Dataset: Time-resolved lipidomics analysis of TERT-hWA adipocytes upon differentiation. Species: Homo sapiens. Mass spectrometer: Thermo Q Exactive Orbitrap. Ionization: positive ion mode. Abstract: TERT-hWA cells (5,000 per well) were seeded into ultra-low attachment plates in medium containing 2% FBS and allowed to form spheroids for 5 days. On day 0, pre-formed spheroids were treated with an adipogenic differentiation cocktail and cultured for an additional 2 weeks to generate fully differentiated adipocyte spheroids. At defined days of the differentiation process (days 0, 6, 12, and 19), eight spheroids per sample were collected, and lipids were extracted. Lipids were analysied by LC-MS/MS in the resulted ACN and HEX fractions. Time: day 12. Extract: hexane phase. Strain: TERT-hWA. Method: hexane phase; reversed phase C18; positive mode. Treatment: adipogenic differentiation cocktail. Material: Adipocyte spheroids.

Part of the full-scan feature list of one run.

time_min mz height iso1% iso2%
17.23 764.7709 7.4e4 - -
17.23 769.6921 6.5e4 - -
17.23 265.1800 5.4e4 - -
17.27 849.7739 2.2e5 37 -
17.27 822.7537 1.9e5 - -
17.27 827.5903 9.5e4 - -
17.27 808.7385 8.9e4 - -
17.27 491.4099 8.2e4 - -
17.27 252.9975 6.5e4 - -
17.32 861.6382 1.7e5 51 -
17.32 921.8299 1.1e5 - -
17.32 408.9173 5.3e4 - -
17.36 754.6862 1.2e5 - -
17.36 781.7104 1.0e5 - -
17.36 1159.9095 7.9e4 80 -
17.36 694.8331 7.0e4 - -
17.36 906.8198 6.2e4 - -
17.41 982.7299 2.2e5 67 -
17.41 411.1726 7.8e4 - -
17.41 552.1977 7.2e4 - -
17.41 305.2525 5.7e4 - -
17.45 885.6699 3.7e5 77 -
17.45 908.7501 1.6e5 73 -
17.45 443.3349 8.2e4 - -
17.45 380.2800 6.9e4 - -
17.45 340.9297 6.7e4 - -
17.45 465.3777 5.1e4 - -
17.50 920.7701 2.8e5 67 -
17.50 733.5755 2.4e5 37 -
17.50 864.6565 2.2e5 - -
17.50 306.3005 1.5e5 - -
17.50 286.9075 9.1e4 - -
17.50 310.9132 5.7e4 - -
17.50 470.2462 5.6e4 - -
17.50 709.8254 5.5e4 - -
17.50 514.8762 5.2e4 - -
17.50 285.2984 4.7e4 - -
17.54 899.7669 3.5e5 64 -
17.54 994.3307 1.2e5 - -
17.54 313.2356 6.5e4 - -
